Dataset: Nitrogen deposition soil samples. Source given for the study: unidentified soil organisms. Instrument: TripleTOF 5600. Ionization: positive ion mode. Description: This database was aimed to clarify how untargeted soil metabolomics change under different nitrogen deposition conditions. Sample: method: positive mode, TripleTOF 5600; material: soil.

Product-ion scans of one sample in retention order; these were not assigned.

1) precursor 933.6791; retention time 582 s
109.1017 [76]; 384.4058 [143]; 415.3245 [148]; 421.3492 [597]; 649.6432 [185]
897.5611 [654]; 898.6616 [654]; 907.6158 [876]; 915.5841 [660]; 933.6848 [1000]

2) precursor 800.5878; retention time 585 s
427.3541 [226]; 445.3644 [196]; 461.3210 [681]; 665.5906 [148]; 701.6170 [210]
715.5097 [234]; 733.5075 [229]; 747.5430 [195]; 765.5612 [197]; 800.5792 [1000]

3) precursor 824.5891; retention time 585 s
429.3032 [86]; 771.5004 [58]; 771.5498 [101]; 789.5436 [1000]; 789.5999 [44]
806.5258 [59]; 807.5481 [118]

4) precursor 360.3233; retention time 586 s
94.0645 [85]; 276.2351 [166]; 318.2781 [288]; 360.3202 [1000]

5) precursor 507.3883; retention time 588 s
94.0658 [90]; 195.0345 [136]; 220.1692 [554]; 262.2154 [527]; 286.2559 [67]
297.2019 [61]; 304.2639 [1000]; 339.2471 [123]; 381.2859 [52]; 465.3409 [57]

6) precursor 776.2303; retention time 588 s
266.9994 [199]; 281.0515 [403]; 312.3264 [351]; 341.0182 [431]; 355.0705 [1000]
371.1008 [664]; 429.0898 [439]; 445.1195 [359]; 503.1051 [203]; 776.2329 [268]

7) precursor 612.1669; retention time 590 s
207.0349 [182]; 267.0026 [242]; 268.9949 [226]; 281.0509 [757]; 355.0674 [1000]
357.0615 [217]; 371.0972 [133]; 576.5405 [317]; 594.5160 [140]; 594.5552 [389]

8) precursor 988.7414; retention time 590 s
347.2617 [259]; 607.5380 [182]; 725.5704 [499]; 769.5653 [257]; 873.6815 [361]
873.7054 [338]; 891.7047 [1000]; 933.5553 [267]; 933.5948 [192]; 935.6887 [317]

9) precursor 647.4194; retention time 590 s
335.3126 [106]; 338.3288 [160]; 338.3496 [213]; 367.0967 [139]; 479.2361 [253]
535.2913 [1000]; 591.3461 [815]; 591.3766 [474]; 629.4478 [109]; 629.4866 [254]

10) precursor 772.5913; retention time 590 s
86.0982 [80]; 245.1857 [352]; 358.2669 [94]; 421.3836 [119]; 449.3737 [308]
580.4658 [220]; 693.5549 [1000]; 737.5639 [135]; 754.5967 [86]; 772.5809 [104]

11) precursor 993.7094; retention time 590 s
301.1674 [14]; 572.5130 [47]; 629.5370 [45]; 737.5026 [43]; 747.5352 [43]
788.5435 [44]; 931.6808 [127]; 931.7161 [48]; 975.8387 [12]; 993.6997 [1000]

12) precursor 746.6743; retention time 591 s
355.3001 [44]; 384.3265 [255]; 401.3525 [270]; 602.4383 [91]; 665.5908 [1000]
683.5885 [172]; 683.6145 [87]; 701.6162 [448]; 702.6320 [48]; 715.5286 [89]

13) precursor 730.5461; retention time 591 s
381.3845 [473]; 403.3639 [486]; 413.3569 [435]; 550.4743 [1000]; 568.4836 [575]
667.6104 [901]; 694.6110 [636]; 694.6402 [357]; 712.6339 [494]; 730.5464 [441]

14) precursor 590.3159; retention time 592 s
111.0427 [90]; 129.0511 [113]; 173.0794 [232]; 201.1066 [342]; 247.2046 [89]
373.1933 [287]; 511.4796 [96]; 555.4226 [200]; 573.2780 [1000]; 573.4172 [102]

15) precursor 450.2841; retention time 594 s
105.0716 [197]; 107.0489 [183]; 133.0640 [1000]; 135.0776 [171]; 145.0625 [142]
147.0813 [553]; 165.0941 [133]; 181.0834 [860]; 223.1333 [308]; 391.2125 [146]

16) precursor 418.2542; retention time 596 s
46.0705 [360]; 80.0517 [146]; 111.0444 [559]; 129.0531 [294]; 183.1008 [222]
201.1117 [1000]; 209.1127 [79]; 329.1548 [149]; 401.2123 [981]; 418.2553 [223]

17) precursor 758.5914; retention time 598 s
667.6038 [271]; 701.6162 [278]; 705.5094 [401]; 705.5411 [850]; 705.5699 [280]
707.6085 [331]; 707.6356 [332]; 723.5445 [1000]; 723.5802 [426]; 758.5914 [595]

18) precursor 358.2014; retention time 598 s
46.0683 [439]; 80.0496 [1000]; 88.9387 [61]; 358.2043 [123]

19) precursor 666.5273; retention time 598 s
339.2911 [413]; 367.2466 [156]; 381.3796 [122]; 383.3994 [127]; 385.3300 [136]
567.4515 [114]; 613.4987 [119]; 631.4863 [825]; 648.6417 [1000]; 648.6799 [190]

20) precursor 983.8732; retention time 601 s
384.3213 [183]; 401.3467 [98]; 401.3664 [75]; 601.2629 [173]; 665.5609 [110]
665.6013 [699]; 683.6061 [106]; 947.8058 [80]; 965.8525 [98]; 983.8683 [1000]

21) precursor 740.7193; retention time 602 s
381.3820 [362]; 384.3394 [151]; 543.4325 [206]; 645.6256 [1000]; 663.6376 [261]
663.6554 [163]; 681.6495 [757]; 681.6853 [155]; 687.5540 [147]; 723.6266 [198]

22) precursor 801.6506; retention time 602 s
335.2552 [56]; 393.3143 [1000]; 401.3528 [71]; 666.5852 [74]; 666.6049 [84]
684.6235 [128]; 701.5733 [43]; 702.6066 [98]

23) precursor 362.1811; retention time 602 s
80.0506 [117]; 83.0502 [45]; 111.0444 [267]; 127.0731 [74]; 155.0676 [670]
173.0806 [506]; 217.1057 [96]; 217.1155 [73]; 345.1476 [1000]

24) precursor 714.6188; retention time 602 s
264.2622 [187]; 300.2852 [439]; 384.3216 [361]; 660.6028 [829]; 678.5862 [479]
678.6063 [599]; 679.4881 [481]; 696.5579 [426]; 696.5945 [1000]; 696.6292 [517]

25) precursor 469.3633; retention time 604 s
73.0497 [28]; 95.0830 [8]; 171.0041 [11]; 207.0365 [47]; 329.1664 [176]
341.0212 [60]; 469.3585 [1000]

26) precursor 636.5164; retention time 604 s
199.1394 [178]; 255.2052 [126]; 334.2655 [202]; 395.3663 [1000]; 413.3729 [494]
583.4552 [152]; 583.4824 [190]; 601.4783 [348]; 618.4548 [313]; 618.5186 [176]

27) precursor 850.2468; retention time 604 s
266.9986 [120]; 281.0507 [281]; 341.0160 [326]; 355.0699 [1000]; 371.1010 [656]
429.0886 [387]; 445.1227 [356]; 503.1108 [81]; 815.2092 [130]; 850.2529 [196]

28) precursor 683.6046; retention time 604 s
355.2989 [102]; 382.3835 [85]; 384.3271 [700]; 401.3530 [426]; 620.6141 [101]
647.6342 [424]; 665.5992 [1000]; 666.5957 [57]; 679.5767 [420]; 683.6140 [259]

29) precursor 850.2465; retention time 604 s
223.0643 [81]; 266.9993 [126]; 281.0516 [221]; 341.0177 [300]; 355.0705 [1000]
371.1016 [583]; 429.0893 [272]; 445.1224 [322]; 815.2080 [108]; 850.2560 [249]

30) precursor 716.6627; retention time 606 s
358.3096 [302]; 375.3323 [147]; 384.3257 [170]; 401.3501 [164]; 639.5807 [1000]
657.5756 [111]; 657.5978 [198]; 663.5934 [70]; 680.6093 [68]; 699.6151 [106]

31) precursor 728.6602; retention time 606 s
355.2965 [72]; 384.3253 [314]; 401.3539 [263]; 639.5737 [77]; 665.5901 [1000]
666.5902 [71]; 683.6074 [375]; 693.5687 [272]; 710.5726 [93]; 728.6638 [90]

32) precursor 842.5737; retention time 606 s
171.1171 [132]; 199.1508 [165]; 269.2299 [174]; 287.2321 [279]; 359.2637 [1000]
361.2695 [983]; 645.4579 [108]; 663.4935 [844]; 807.5684 [211]; 842.5811 [816]

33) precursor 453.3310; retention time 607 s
80.0521 [327]; 81.0485 [592]; 121.0992 [80]; 134.0966 [85]; 163.0726 [93]
187.0349 [1000]; 394.3467 [581]

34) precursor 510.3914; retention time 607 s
91.0529 [224]; 105.0696 [169]; 107.0512 [268]; 133.0624 [447]; 145.0623 [339]
163.0756 [511]; 181.0886 [143]; 193.0817 [294]; 431.3546 [1000]; 510.3951 [479]

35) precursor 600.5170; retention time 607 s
309.2406 [202]; 313.2711 [609]; 411.3517 [259]; 412.3728 [673]; 547.4706 [891]
547.4922 [626]; 565.4753 [1000]; 565.4946 [394]; 582.5385 [646]; 600.5143 [187]

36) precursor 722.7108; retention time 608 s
358.3170 [145]; 381.3775 [281]; 645.6259 [1000]; 645.6475 [240]; 663.6299 [949]
663.6687 [139]; 669.6021 [606]; 687.6101 [212]; 704.5793 [96]; 705.4949 [108]

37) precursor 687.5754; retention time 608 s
359.3317 [180]; 384.3246 [759]; 387.3398 [482]; 388.3473 [258]; 597.5314 [654]
615.5381 [292]; 633.5464 [181]; 669.6180 [1000]; 670.5871 [204]; 670.6278 [425]

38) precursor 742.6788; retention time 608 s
384.3257 [316]; 401.3518 [316]; 646.6246 [45]; 647.6266 [53]; 665.5953 [1000]
665.6445 [43]; 683.6000 [293]; 683.6812 [49]; 707.5671 [43]; 742.6812 [194]

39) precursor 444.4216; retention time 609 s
73.0279 [73]; 94.0642 [338]; 360.3198 [822]; 402.3678 [1000]; 444.4161 [160]
444.4246 [80]

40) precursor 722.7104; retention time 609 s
100.1092 [118]; 107.0864 [45]; 381.3871 [200]; 645.6193 [957]; 645.6445 [232]
663.6008 [112]; 663.6389 [1000]; 705.4909 [57]; 705.5659 [57]; 705.5947 [158]

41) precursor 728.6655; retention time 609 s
384.3235 [401]; 401.3482 [254]; 665.5958 [1000]; 683.6058 [378]; 692.5855 [41]
693.6113 [46]; 710.5847 [63]; 728.6683 [124]

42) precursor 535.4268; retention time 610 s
94.0655 [147]; 221.0823 [73]; 248.1970 [679]; 281.0484 [234]; 290.2229 [93]
290.2484 [608]; 314.2870 [65]; 332.2918 [807]; 381.2804 [189]; 535.4206 [1000]

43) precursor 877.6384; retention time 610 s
195.0344 [209]; 395.1875 [61]; 655.4695 [118]; 682.6608 [20]; 683.6243 [60]
703.5377 [82]; 815.6291 [22]; 841.6703 [22]; 877.6487 [1000]

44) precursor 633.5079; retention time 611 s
119.0886 [52]; 159.1197 [60]; 179.1345 [64]; 250.2548 [75]; 339.2895 [365]
351.2542 [179]; 351.2795 [60]; 615.4873 [1000]; 615.5217 [471]; 633.4995 [697]

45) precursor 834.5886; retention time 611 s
144.0654 [85]; 335.2501 [65]; 412.3131 [139]; 652.5090 [88]; 670.5192 [1000]
688.5334 [208]; 763.6130 [66]; 799.5879 [67]; 816.5721 [128]; 834.5808 [217]

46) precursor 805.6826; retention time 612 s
83.0857 [115]; 121.0650 [181]; 135.0790 [57]; 269.1958 [65]; 275.2678 [61]
397.3474 [937]; 409.3457 [1000]; 734.5605 [74]; 752.6047 [42]; 769.6114 [68]

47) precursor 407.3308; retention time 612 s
69.0726 [91]; 81.0696 [33]; 83.0875 [33]; 119.0841 [120]; 121.0986 [81]
123.1159 [122]; 173.0994 [48]; 407.3303 [1000]

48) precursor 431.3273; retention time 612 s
165.0511 [40]; 431.3297 [1000]

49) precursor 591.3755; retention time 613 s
116.9676 [116]; 133.1074 [106]; 173.0757 [121]; 195.0346 [1000]; 201.1115 [130]
313.2687 [812]; 335.2553 [112]; 574.2708 [220]; 574.2892 [440]; 574.4111 [293]

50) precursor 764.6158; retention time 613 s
245.1838 [238]; 245.1968 [144]; 358.2686 [232]; 397.3585 [122]; 397.3803 [305]
711.5795 [204]; 746.7179 [335]; 747.5966 [1000]; 747.6213 [751]; 764.6062 [508]

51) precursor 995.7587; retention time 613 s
599.3713 [78]; 599.4229 [1000]; 600.4225 [87]; 942.7653 [164]

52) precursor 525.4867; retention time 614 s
69.0720 [118]; 81.0708 [64]; 99.0809 [71]; 109.0989 [1000]; 111.0786 [112]
175.1476 [282]; 191.1808 [392]; 223.2119 [318]; 250.2505 [337]; 507.4540 [639]

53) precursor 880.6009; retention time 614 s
195.0364 [103]; 241.2184 [200]; 367.2522 [329]; 381.3837 [216]; 385.2577 [434]
521.4557 [238]; 645.6636 [187]; 683.5329 [193]; 726.5879 [231]; 880.6032 [1000]

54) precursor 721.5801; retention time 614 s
385.3296 [173]; 386.3299 [128]; 403.3608 [105]; 477.3995 [115]; 608.4911 [218]
668.6067 [438]; 686.6239 [154]; 703.5527 [243]; 704.6210 [321]; 721.5732 [1000]

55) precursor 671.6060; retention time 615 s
105.0700 [47]; 372.3264 [472]; 384.3263 [244]; 389.3499 [139]; 401.3556 [202]
599.5320 [54]; 636.5051 [63]; 653.5656 [248]; 653.5997 [1000]; 671.6143 [118]

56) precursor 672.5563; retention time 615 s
165.0910 [315]; 372.3305 [153]; 373.3261 [250]; 385.3328 [211]; 402.3561 [114]
600.5613 [112]; 609.4661 [237]; 609.4988 [319]; 636.5871 [145]; 654.6015 [1000]

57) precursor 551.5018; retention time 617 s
81.0695 [142]; 163.0767 [530]; 237.2154 [152]; 237.2314 [182]; 279.2318 [133]
329.2765 [144]; 533.4503 [275]; 533.4841 [138]; 533.5025 [138]; 551.4949 [1000]

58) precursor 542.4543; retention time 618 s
71.0884 [59]; 89.0565 [120]; 101.0617 [141]; 113.1357 [50]; 133.0841 [187]
149.1329 [85]; 223.2042 [174]; 525.3927 [238]; 525.4619 [160]; 542.4552 [1000]

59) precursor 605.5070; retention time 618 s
177.1251 [271]; 178.1295 [118]; 195.0402 [149]; 207.0989 [141]; 263.1460 [86]
263.1607 [202]; 264.1551 [87]; 264.1717 [274]; 396.3733 [141]; 605.4987 [1000]

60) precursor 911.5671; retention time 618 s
519.2751 [16]; 657.3444 [123]; 799.5027 [91]; 799.5380 [201]; 799.5759 [10]
893.6438 [21]; 894.5995 [16]; 911.5748 [1000]

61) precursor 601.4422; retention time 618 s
313.2804 [83]; 328.2602 [34]; 411.3648 [153]; 412.3546 [105]; 548.5016 [88]
566.4899 [45]; 583.5035 [68]; 583.5615 [23]; 601.4424 [1000]

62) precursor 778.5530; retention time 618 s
121.1017 [370]; 381.3466 [394]; 395.3741 [1000]; 413.3725 [410]; 479.3381 [437]
707.5756 [357]; 711.5788 [358]; 760.6309 [741]; 761.5681 [556]; 778.5622 [375]

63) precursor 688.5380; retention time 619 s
372.3265 [167]; 384.3357 [176]; 508.4638 [188]; 639.5684 [234]; 652.5933 [158]
653.5974 [1000]; 670.5159 [528]; 670.5853 [224]; 671.6158 [296]; 688.5450 [170]

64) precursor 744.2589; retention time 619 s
276.2686 [446]; 341.0203 [318]; 355.0704 [545]; 384.3260 [495]; 401.3478 [387]
429.0925 [633]; 546.4857 [372]; 564.4971 [368]; 667.6111 [606]; 726.5481 [1000]

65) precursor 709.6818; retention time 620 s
381.3869 [624]; 452.3085 [226]; 646.6260 [880]; 646.6824 [203]; 647.6320 [203]
673.6373 [380]; 673.6696 [1000]; 674.6674 [484]; 691.5397 [420]; 691.6713 [280]

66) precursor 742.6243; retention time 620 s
307.2205 [124]; 381.3831 [118]; 384.3300 [139]; 386.3464 [208]; 401.3531 [172]
563.4696 [120]; 665.6005 [1000]; 683.6157 [330]; 707.5375 [134]; 724.5580 [299]

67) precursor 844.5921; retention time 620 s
203.1806 [116]; 269.2340 [105]; 287.2362 [125]; 361.2731 [1000]; 411.3683 [123]
433.3449 [444]; 434.3454 [256]; 665.4930 [229]; 665.5266 [88]; 844.5977 [77]

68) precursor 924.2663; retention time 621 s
266.9961 [143]; 281.0492 [281]; 341.0140 [302]; 355.0681 [1000]; 371.0991 [690]
429.0860 [673]; 445.1161 [476]; 503.1032 [146]; 889.2206 [254]; 924.2692 [865]

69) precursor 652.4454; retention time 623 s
339.2927 [66]; 383.1441 [62]; 439.2039 [318]; 495.2607 [1000]; 551.3205 [949]
607.3862 [924]; 617.5092 [596]; 634.6263 [69]; 652.4459 [271]

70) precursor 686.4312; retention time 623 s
80.0510 [562]; 384.3239 [141]; 385.3295 [196]; 386.3428 [348]; 387.3469 [265]
403.3650 [140]; 495.2662 [156]; 607.3915 [262]; 668.6163 [1000]; 686.4352 [271]

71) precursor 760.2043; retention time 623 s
355.0661 [76]; 371.1031 [51]; 384.3256 [321]; 401.3498 [258]; 665.5908 [1000]
683.5858 [84]; 683.6191 [155]; 701.6185 [549]

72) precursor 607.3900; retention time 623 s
327.0739 [121]; 383.1438 [154]; 439.1932 [264]; 439.2161 [156]; 495.2633 [1000]
551.3238 [502]; 589.5190 [43]; 607.3906 [484]

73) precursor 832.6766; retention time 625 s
147.1116 [143]; 262.2420 [191]; 384.3436 [309]; 387.3497 [232]; 429.3659 [163]
534.5049 [273]; 552.4963 [370]; 732.5799 [107]; 797.5786 [1000]; 832.6802 [795]

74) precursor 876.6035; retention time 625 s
163.0700 [268]; 262.2660 [136]; 516.4592 [1000]; 534.4706 [485]; 534.4902 [581]
681.6561 [438]; 682.6439 [329]; 832.6210 [242]; 858.5803 [123]; 858.6127 [676]

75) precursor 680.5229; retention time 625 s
265.2589 [86]; 282.2769 [170]; 361.2705 [84]; 617.5044 [98]; 626.5830 [121]
644.5989 [262]; 645.4844 [89]; 645.6328 [101]; 662.6029 [1000]; 680.5248 [100]

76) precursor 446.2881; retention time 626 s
46.0674 [36]; 60.0839 [14]; 74.0987 [92]; 100.1113 [18]; 112.1151 [38]
184.2049 [170]; 446.2891 [1000]

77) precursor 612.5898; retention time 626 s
163.0750 [273]; 411.3664 [450]; 576.5404 [308]; 576.5782 [800]; 577.4635 [698]
577.5295 [287]; 594.5013 [312]; 594.5346 [271]; 594.5711 [1000]; 612.5862 [338]

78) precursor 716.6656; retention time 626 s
384.3259 [243]; 386.3425 [267]; 401.3533 [235]; 403.3653 [160]; 536.4954 [105]
554.5140 [251]; 663.5790 [80]; 667.6090 [1000]; 680.5977 [103]; 685.6221 [260]

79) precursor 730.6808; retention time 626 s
384.3260 [228]; 386.3403 [332]; 401.3521 [189]; 403.3675 [178]; 667.6093 [1000]
668.6090 [68]; 685.6209 [332]; 707.6008 [222]; 730.6796 [123]

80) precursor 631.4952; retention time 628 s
311.2628 [52]; 362.1906 [61]; 418.2515 [222]; 474.3097 [702]; 530.3721 [646]
586.4357 [1000]

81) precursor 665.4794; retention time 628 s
100.1134 [76]; 364.3564 [62]; 366.3737 [98]; 381.3834 [271]; 383.3997 [266]
474.3135 [58]; 530.3757 [43]; 586.4370 [93]; 647.6413 [1000]

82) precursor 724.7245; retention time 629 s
381.3821 [139]; 383.4000 [144]; 647.6415 [1000]; 665.6528 [648]

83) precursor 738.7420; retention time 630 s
74.0981 [83]; 364.3625 [49]; 381.3851 [110]; 383.3977 [115]; 645.6314 [41]
647.6422 [986]; 665.6541 [1000]; 738.7474 [72]

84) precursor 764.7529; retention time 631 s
381.3835 [131]; 383.3991 [151]; 647.6398 [1000]; 665.6484 [786]

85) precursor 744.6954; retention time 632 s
311.2584 [221]; 384.3271 [201]; 386.3406 [273]; 401.3519 [111]; 403.3658 [138]
547.4695 [146]; 667.6101 [1000]; 685.6219 [347]; 744.6868 [210]

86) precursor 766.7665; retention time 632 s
102.1296 [765]; 311.2689 [422]; 386.3427 [1000]; 386.3587 [424]; 547.5020 [305]
647.6428 [387]; 649.6435 [776]; 665.6645 [726]; 667.6559 [309]; 708.5924 [347]

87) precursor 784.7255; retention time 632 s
384.3272 [110]; 386.3357 [193]; 403.3695 [113]; 604.5134 [86]; 667.6080 [1000]
685.6205 [212]; 685.6451 [91]; 766.5788 [118]; 767.5768 [97]; 784.7371 [249]

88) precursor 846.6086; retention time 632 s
131.0857 [93]; 312.2640 [143]; 363.2926 [1000]; 564.4346 [193]; 667.5123 [551]
667.5513 [105]; 667.5914 [210]; 810.6321 [173]; 829.6125 [526]; 846.6166 [325]

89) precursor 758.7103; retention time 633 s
74.0971 [462]; 386.3380 [572]; 395.3654 [382]; 401.3456 [256]; 667.5888 [213]
667.6175 [610]; 685.6361 [239]; 695.6415 [579]; 705.6102 [363]; 758.7167 [1000]

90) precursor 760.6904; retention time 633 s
384.3251 [281]; 401.3523 [351]; 665.5973 [1000]; 683.6047 [144]; 701.6082 [368]
760.6889 [108]

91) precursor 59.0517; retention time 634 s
42.0120 [80]; 43.0193 [1000]

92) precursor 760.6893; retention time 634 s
355.2981 [68]; 384.3218 [315]; 401.3520 [296]; 665.5890 [1000]; 666.5945 [61]
683.6014 [148]; 701.6110 [604]; 736.5070 [132]; 736.5402 [139]; 760.6893 [137]

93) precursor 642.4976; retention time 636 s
80.0513 [67]; 276.2339 [134]; 318.2804 [350]; 339.2407 [45]; 360.3267 [625]
381.2986 [58]; 563.4561 [1000]; 589.5244 [41]

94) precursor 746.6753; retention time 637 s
384.3259 [285]; 401.3549 [301]; 665.5969 [1000]; 669.6227 [70]; 683.6082 [214]
701.6157 [545]; 723.5991 [561]

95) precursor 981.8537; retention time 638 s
384.3269 [261]; 399.3410 [183]; 401.3459 [266]; 411.3573 [170]; 663.5786 [1000]
664.5732 [109]; 665.5740 [145]; 665.6061 [190]; 681.5920 [265]; 963.8458 [250]

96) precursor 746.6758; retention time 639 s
384.3253 [350]; 401.3491 [304]; 665.5959 [1000]; 669.6120 [61]; 683.6028 [228]
701.6111 [457]

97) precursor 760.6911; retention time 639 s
355.3066 [46]; 384.3281 [290]; 395.3643 [45]; 401.3510 [324]; 665.5938 [1000]
666.6160 [47]; 683.6094 [193]; 701.6177 [576]; 756.5445 [165]; 756.5858 [43]

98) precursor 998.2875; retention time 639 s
281.0536 [192]; 341.0178 [238]; 355.0702 [565]; 371.1011 [417]; 429.0884 [318]
445.1173 [374]; 503.1043 [174]; 963.2362 [132]; 981.8714 [118]; 998.2808 [1000]

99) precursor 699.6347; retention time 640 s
384.3240 [267]; 400.3523 [169]; 400.3672 [126]; 401.3524 [87]; 417.3879 [87]
663.5624 [59]; 663.6046 [125]; 681.5464 [89]; 681.6261 [1000]; 699.6329 [253]

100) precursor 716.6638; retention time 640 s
384.3247 [243]; 400.3585 [284]; 401.3568 [188]; 417.3925 [115]; 536.5018 [228]
554.5105 [107]; 667.6039 [67]; 681.6287 [1000]; 699.5996 [104]; 699.6280 [364]

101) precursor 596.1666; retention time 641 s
221.0825 [256]; 266.9952 [157]; 267.0063 [164]; 281.0515 [266]; 326.9652 [160]
355.0720 [1000]; 400.9831 [168]; 400.9997 [160]; 579.5001 [142]; 596.1665 [754]

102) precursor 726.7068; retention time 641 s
364.3571 [121]; 381.3850 [246]; 645.6267 [1000]; 648.6519 [56]; 649.6403 [125]
649.6644 [102]; 663.6251 [125]; 663.6490 [93]; 681.6465 [748]; 690.6471 [53]

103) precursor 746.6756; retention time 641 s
355.3005 [57]; 384.3260 [510]; 401.3524 [386]; 665.5955 [1000]; 669.6321 [49]
683.6084 [194]; 701.6190 [407]

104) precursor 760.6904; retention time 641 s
355.2978 [41]; 384.3266 [487]; 395.3683 [55]; 401.3531 [370]; 665.5989 [1000]
683.6036 [148]; 701.6161 [527]; 760.6917 [109]

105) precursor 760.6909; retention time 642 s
384.3260 [364]; 395.3647 [52]; 401.3527 [337]; 665.5942 [1000]; 683.5985 [219]
683.6340 [95]; 697.6617 [65]; 701.6196 [835]; 750.5457 [783]; 760.7014 [116]

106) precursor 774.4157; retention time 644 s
74.0966 [293]; 384.3272 [223]; 401.3464 [359]; 549.5032 [225]; 665.5822 [1000]
683.6000 [204]; 693.6292 [316]; 701.6130 [633]; 711.5740 [288]; 774.4189 [200]

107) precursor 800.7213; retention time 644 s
100.1117 [141]; 384.3183 [520]; 401.3388 [294]; 401.3575 [248]; 523.4678 [129]
665.5765 [508]; 665.6001 [857]; 683.6006 [354]; 701.6163 [1000]; 782.5694 [126]

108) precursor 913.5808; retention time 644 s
384.3268 [72]; 401.3381 [59]; 913.5845 [1000]

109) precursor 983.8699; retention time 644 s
384.3272 [125]; 401.3475 [176]; 665.5929 [828]; 666.5941 [38]; 683.6050 [135]
947.8668 [48]; 965.8661 [200]; 983.8664 [1000]

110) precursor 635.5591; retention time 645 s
327.0670 [274]; 383.1440 [148]; 439.2090 [247]; 467.2353 [327]; 523.2890 [1000]
579.3594 [587]; 600.4583 [330]; 618.4153 [167]; 635.5572 [170]; 635.5670 [191]

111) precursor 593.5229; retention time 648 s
333.2851 [40]; 349.2901 [53]; 352.2587 [94]; 355.0676 [47]; 356.0597 [35]
557.4992 [302]; 575.4994 [315]; 575.5332 [83]; 576.4724 [120]; 593.5181 [1000]

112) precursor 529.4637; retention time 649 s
107.0519 [109]; 117.0998 [228]; 133.0848 [122]; 182.0834 [95]; 413.3724 [1000]
511.4535 [238]; 511.4800 [477]; 511.5023 [834]; 512.3850 [159]; 529.4637 [485]

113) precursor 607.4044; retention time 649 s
95.0861 [147]; 116.9661 [221]; 195.0336 [1000]; 495.2578 [144]; 589.4946 [470]
589.5323 [104]

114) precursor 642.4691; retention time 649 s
318.2749 [83]; 339.2417 [172]; 360.3246 [462]; 360.3413 [88]; 374.2265 [90]
456.4183 [373]; 563.4580 [854]; 563.4850 [277]; 574.4688 [307]; 642.4741 [1000]

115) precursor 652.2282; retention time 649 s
60.0832 [363]; 355.0655 [441]; 523.4710 [1000]; 599.5422 [459]; 616.5854 [388]
617.3166 [310]; 617.5146 [660]; 634.5652 [315]; 634.6075 [393]; 635.5169 [315]

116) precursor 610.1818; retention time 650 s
73.0485 [102]; 147.0657 [91]; 221.0840 [287]; 266.9990 [336]; 281.0509 [317]
355.0685 [1000]; 356.0685 [60]; 400.9829 [167]; 415.0349 [90]; 610.1804 [529]

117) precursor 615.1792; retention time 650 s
73.0481 [305]; 221.0838 [438]; 267.0023 [935]; 281.0487 [578]; 326.9651 [291]
355.0670 [558]; 358.0688 [1000]; 359.0627 [583]; 360.0670 [397]; 400.9842 [396]

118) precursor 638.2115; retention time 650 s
46.0677 [165]; 46.0738 [41]; 100.1093 [102]; 239.2366 [47]; 269.0018 [67]
381.3825 [119]; 620.6100 [634]; 621.5026 [355]; 638.2159 [1000]
